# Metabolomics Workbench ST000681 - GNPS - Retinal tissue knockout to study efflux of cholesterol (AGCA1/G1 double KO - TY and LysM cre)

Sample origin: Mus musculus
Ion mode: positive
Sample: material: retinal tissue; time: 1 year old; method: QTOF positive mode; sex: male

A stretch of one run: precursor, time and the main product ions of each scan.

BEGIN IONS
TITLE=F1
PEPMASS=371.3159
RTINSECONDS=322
59.0632 25
129.0540 3
135.1200 3
147.0644 3
149.0234 6
279.1005 4
301.1407 100
337.1989 3
337.2190 14
337.2729 5
349.3432 14
366.2669 35
366.3710 38
371.3116 5
END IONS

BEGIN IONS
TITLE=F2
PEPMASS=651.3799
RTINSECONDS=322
59.0623 8
159.0806 16
205.0780 8
253.1199 8
301.1426 100
313.1421 7
337.2057 11
349.3540 9
366.2631 27
366.3708 34
371.2044 20
371.3256 7
595.3165 13
651.3849 63
END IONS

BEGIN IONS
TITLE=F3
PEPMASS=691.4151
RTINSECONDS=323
184.0738 50
301.1419 5
413.2681 13
679.3706 23
689.5620 100
END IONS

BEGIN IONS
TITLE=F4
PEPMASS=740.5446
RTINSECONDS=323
88.1133 13
184.0731 24
301.1432 8
413.2665 22
679.3730 18
689.5591 100
691.4075 16
691.4676 3
691.5691 29
717.5215 4
717.5869 22
740.5427 76
END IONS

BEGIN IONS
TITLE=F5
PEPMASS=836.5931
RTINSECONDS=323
184.0737 22
617.4572 9
624.5082 32
628.5295 15
651.5215 44
689.5576 38
691.5652 11
717.5837 7
740.5406 52
741.4442 14
755.5334 10
778.5397 100
800.5219 74
813.5399 38
END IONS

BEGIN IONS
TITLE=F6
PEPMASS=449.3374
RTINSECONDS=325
59.0633 100
149.0240 26
165.0910 5
167.0364 2
191.1082 2
289.1805 5
303.2299 2
307.1880 4
425.3076 3
429.3733 84
442.3367 4
447.2897 4
447.3457 43
449.3363 50
END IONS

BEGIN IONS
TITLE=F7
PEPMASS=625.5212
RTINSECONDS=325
59.0622 3
307.1961 2
339.2971 5
425.3059 2
429.3733 46
447.2845 3
447.3461 19
449.3399 31
469.3574 100
625.5180 25
END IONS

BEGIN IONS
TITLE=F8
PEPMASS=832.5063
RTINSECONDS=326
313.2741 9
599.5037 100
647.4943 3
754.5425 4
771.5182 8
778.5376 7
788.5350 17
832.5043 10
END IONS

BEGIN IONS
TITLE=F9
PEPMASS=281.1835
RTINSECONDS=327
57.0739 3
121.0267 7
122.0298 7
123.0339 4
149.0224 60
150.0263 89
151.0279 100
205.0831 3
206.0911 8
207.0925 10
END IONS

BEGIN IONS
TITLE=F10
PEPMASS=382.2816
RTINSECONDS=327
59.0528 6
101.0610 3
115.0784 3
121.0332 3
123.0327 3
149.0234 51
150.0263 79
151.0283 100
206.0912 6
207.0942 11
281.1649 7
347.2439 3
365.2467 3
382.2815 9
END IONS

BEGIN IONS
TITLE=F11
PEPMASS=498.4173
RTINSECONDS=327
149.0259 15
150.0273 11
151.0302 11
165.0909 80
203.1314 13
211.0956 27
264.2709 36
382.2960 10
429.3725 100
447.3450 29
463.3694 19
463.3907 28
464.4449 32
498.4206 20
END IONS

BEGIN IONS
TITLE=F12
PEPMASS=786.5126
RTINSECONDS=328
385.2716 3
599.5016 7
601.5167 23
645.4869 83
730.5387 36
771.5121 2
786.5096 100
END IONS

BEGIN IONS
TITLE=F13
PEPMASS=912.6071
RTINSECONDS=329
695.5042 3
717.4865 49
725.5503 4
726.5553 7
727.5572 43
841.4822 33
900.5540 100
END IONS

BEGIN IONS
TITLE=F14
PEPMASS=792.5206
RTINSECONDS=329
145.0984 2
147.1160 2
184.0776 7
310.2761 11
383.2472 2
385.2716 66
465.2609 2
552.2728 2
603.5167 10
607.4915 2
607.5334 2
651.5435 2
792.5253 100
END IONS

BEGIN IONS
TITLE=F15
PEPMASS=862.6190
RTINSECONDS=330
184.0730 14
385.2728 11
398.2656 2
602.5217 2
603.5258 2
624.5178 2
675.5330 98
677.5441 9
792.5244 23
804.5399 36
854.5615 100
860.5431 66
END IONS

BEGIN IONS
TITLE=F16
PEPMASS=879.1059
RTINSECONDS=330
86.0980 4
125.0002 9
184.0731 100
184.9620 4
185.0752 20
550.3253 3
568.3398 3
569.3398 3
675.5389 3
804.5546 3
854.5724 4
860.5458 3
875.7589 4
876.7717 13
END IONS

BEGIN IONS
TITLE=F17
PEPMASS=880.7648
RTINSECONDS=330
125.0001 5
184.0736 100
185.0759 41
186.0776 18
551.3328 2
569.3428 3
695.5029 13
877.7683 16
878.5733 6
END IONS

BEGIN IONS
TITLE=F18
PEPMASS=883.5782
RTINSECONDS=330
184.0739 38
185.0768 12
186.0790 5
695.5073 2
698.5133 4
880.5785 100
883.5813 26
END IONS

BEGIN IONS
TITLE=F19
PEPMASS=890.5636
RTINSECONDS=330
184.0734 12
185.0761 3
186.0782 2
327.2899 5
613.5195 96
698.5208 16
842.4735 2
873.5486 18
878.5634 12
879.5682 21
880.5774 100
883.5086 3
883.5836 53
890.5758 16
END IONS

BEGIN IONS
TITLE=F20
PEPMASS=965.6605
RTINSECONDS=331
184.0736 10
613.5193 14
733.4639 3
857.4441 27
873.5535 3
878.5683 84
879.5747 4
880.5783 12
883.5863 6
890.5744 3
901.5630 3
916.5261 100
965.6666 6
END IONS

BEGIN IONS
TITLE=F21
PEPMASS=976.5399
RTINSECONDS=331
184.0720 3
550.3286 3
613.5255 5
648.3048 2
857.4503 11
878.5687 100
879.5614 2
880.5745 8
883.5824 2
916.5262 50
965.6577 4
976.5372 88
END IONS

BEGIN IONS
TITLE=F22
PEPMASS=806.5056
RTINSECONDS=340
184.0742 100
185.0768 19
186.0787 6
219.1742 4
220.1785 4
370.1753 4
588.3406 4
601.5198 47
700.5883 8
703.5737 17
718.5907 98
773.5342 4
790.5612 15
803.9725 7
END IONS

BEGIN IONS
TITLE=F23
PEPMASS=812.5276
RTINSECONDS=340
184.0743 11
627.5320 17
671.5022 13
718.5865 5
806.5532 100
812.5321 33
END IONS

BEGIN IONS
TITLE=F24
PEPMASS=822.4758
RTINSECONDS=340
184.0726 3
626.5195 3
627.5318 48
637.5264 2
671.5007 38
718.5881 3
806.5503 97
812.5325 64
822.4811 100
END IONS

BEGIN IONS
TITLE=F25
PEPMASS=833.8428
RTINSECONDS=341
184.0745 45
830.5735 100
END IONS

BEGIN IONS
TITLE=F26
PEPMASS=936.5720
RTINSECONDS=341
184.0736 5
695.5039 22
751.5641 63
836.5267 19
876.4647 2
878.5690 16
880.5864 100
894.5804 18
936.5755 72
END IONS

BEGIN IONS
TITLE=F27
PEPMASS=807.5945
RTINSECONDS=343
184.0736 29
185.0770 3
666.4845 3
725.5519 13
792.5549 100
END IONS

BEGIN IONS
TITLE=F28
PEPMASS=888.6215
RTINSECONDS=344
184.0738 13
669.4871 6
703.5629 9
793.4788 6
794.5583 3
830.5695 100
831.5717 41
852.5486 49
888.6133 33
END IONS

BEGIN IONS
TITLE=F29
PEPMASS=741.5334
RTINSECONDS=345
542.4908 34
552.5062 18
600.4957 3
666.4836 48
682.4590 4
725.5569 100
741.5266 29
END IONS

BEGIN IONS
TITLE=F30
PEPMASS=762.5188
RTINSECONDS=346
184.0732 26
185.0764 3
577.5175 82
621.4863 31
703.5730 8
704.5767 100
750.5623 20
762.5188 73
END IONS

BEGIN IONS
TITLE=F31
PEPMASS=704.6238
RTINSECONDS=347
86.0979 3
125.0005 8
184.0737 100
184.8567 6
184.9626 6
185.0756 45
686.5684 21
702.3358 10
END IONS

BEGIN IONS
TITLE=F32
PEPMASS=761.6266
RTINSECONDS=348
184.0737 35
311.2596 8
597.4890 85
703.5762 100
706.5325 2
720.5338 3
738.5197 89
761.6152 26
END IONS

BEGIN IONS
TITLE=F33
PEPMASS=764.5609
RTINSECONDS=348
184.0739 19
579.5270 5
597.4850 3
623.4968 8
703.5762 11
706.5382 100
738.5145 4
761.6078 3
END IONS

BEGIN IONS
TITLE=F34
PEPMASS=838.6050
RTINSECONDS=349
341.3059 2
385.2731 2
651.5334 32
652.5370 35
653.5385 100
697.5159 94
835.8690 3
END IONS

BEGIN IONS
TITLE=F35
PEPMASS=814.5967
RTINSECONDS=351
184.0737 26
627.5338 3
628.5396 4
629.5416 21
673.5134 11
756.5544 40
806.5718 100
END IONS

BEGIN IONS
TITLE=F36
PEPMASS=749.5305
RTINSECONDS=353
184.0744 34
577.5156 11
730.5941 50
744.5557 100
749.5350 3
END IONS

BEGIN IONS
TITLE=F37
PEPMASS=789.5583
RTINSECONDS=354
184.0739 2
603.5357 17
604.5380 31
647.5031 52
648.5067 100
END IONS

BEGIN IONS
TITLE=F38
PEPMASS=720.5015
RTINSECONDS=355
282.2770 2
341.3058 12
385.2736 2
627.5355 100
720.4940 22
END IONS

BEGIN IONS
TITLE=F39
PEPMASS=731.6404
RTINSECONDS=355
125.0001 2
184.0736 100
185.0766 38
186.0777 17
341.3057 3
627.5372 30
713.5826 6
720.5006 12
729.2599 4
END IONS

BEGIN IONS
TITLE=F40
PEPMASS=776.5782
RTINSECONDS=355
184.0732 23
185.0767 3
359.2573 8
362.2446 2
385.2733 5
388.2619 4
604.5367 3
605.4907 5
635.5016 10
713.5839 2
731.5966 100
746.5147 45
776.5746 52
END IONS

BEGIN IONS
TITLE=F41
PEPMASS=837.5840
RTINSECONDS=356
184.0739 2
651.5345 18
652.5371 100
696.5057 6
794.5701 2
832.5918 19
END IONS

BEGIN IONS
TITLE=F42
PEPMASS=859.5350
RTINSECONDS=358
184.0740 4
207.9990 3
337.2746 4
339.2905 4
623.5045 90
674.5184 3
706.5423 4
732.5566 5
764.5338 100
859.5292 46
END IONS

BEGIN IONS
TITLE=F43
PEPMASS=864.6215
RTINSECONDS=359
184.0740 12
806.5693 100
864.6238 28
END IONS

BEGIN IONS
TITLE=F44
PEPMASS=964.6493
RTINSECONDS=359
184.0740 15
806.5707 100
864.6208 8
906.5942 13
964.6535 4
END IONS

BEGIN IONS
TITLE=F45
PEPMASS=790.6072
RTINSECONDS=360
184.0734 21
369.3515 27
404.3872 4
603.5327 2
604.5371 3
605.5408 16
649.5156 16
732.5529 100
END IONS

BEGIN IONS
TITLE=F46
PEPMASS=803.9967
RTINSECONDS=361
603.5351 100
651.5278 2
732.5515 11
734.5650 6
775.5535 7
790.5499 4
790.6069 2
792.5732 14
END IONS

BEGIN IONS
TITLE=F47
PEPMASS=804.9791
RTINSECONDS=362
146.9899 5
184.0737 100
311.2411 5
599.4914 9
621.4674 9
622.4689 7
651.5295 16
651.5565 7
END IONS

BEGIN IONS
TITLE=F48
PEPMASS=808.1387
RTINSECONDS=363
86.0976 2
125.0000 5
184.0732 100
185.0759 31
186.0776 9
804.9982 2
805.9975 5
END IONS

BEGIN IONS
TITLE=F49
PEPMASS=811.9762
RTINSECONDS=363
184.0736 15
185.0768 4
341.3059 10
627.5355 100
807.5752 12
808.5772 48
END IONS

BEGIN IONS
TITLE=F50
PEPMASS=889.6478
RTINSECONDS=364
184.0732 2
623.5084 3
629.5504 6
645.4847 29
704.5693 5
769.4773 29
806.5712 25
828.5549 100
END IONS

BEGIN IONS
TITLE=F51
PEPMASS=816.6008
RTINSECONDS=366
184.0735 19
341.3058 2
627.5341 25
628.5402 3
629.5488 52
630.5561 4
631.5558 24
673.5191 34
675.5269 16
758.5690 100
782.5657 8
783.5665 9
814.5490 43
END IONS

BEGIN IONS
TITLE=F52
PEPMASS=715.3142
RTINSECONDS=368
184.0730 3
252.2681 4
264.2686 57
282.2816 7
502.4986 14
520.5068 45
538.5231 8
682.5592 100
683.4807 8
700.4935 2
700.5707 40
END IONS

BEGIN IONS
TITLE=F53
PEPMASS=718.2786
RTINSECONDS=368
86.0977 2
125.0004 4
184.0735 100
185.0760 35
520.5099 2
682.5650 5
700.5823 14
716.3004 6
END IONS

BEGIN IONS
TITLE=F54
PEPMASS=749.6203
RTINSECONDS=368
184.0732 52
556.5065 20
680.4982 26
720.5514 100
739.5703 84
749.6151 61
END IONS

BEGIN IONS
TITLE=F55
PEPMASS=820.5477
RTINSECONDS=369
125.0002 4
184.0735 100
385.2733 5
496.3381 4
526.3276 2
782.5691 69
END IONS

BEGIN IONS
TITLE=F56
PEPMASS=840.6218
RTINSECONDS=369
184.0735 33
185.0772 5
655.5528 8
699.5330 11
782.5672 76
834.5902 100
END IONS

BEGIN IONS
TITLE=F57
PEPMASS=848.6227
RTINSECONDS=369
184.0737 20
623.5045 2
624.4968 12
654.5518 2
655.5532 16
699.5299 24
782.5695 100
834.5894 57
840.5669 34
END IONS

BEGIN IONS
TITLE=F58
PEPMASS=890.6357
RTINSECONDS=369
184.0733 28
679.5652 5
697.5146 4
723.5341 55
782.5690 11
806.5676 10
832.5821 100
834.5831 6
840.5548 2
864.5543 59
882.5995 73
890.6307 21
END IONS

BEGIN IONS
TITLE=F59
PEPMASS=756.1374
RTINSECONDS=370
184.0738 34
549.4899 46
690.5413 100
END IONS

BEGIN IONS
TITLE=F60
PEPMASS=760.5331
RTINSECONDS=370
125.0004 3
184.0741 100
185.0767 46
186.0786 22
549.4900 9
690.5427 22
756.5556 4
758.1556 10
END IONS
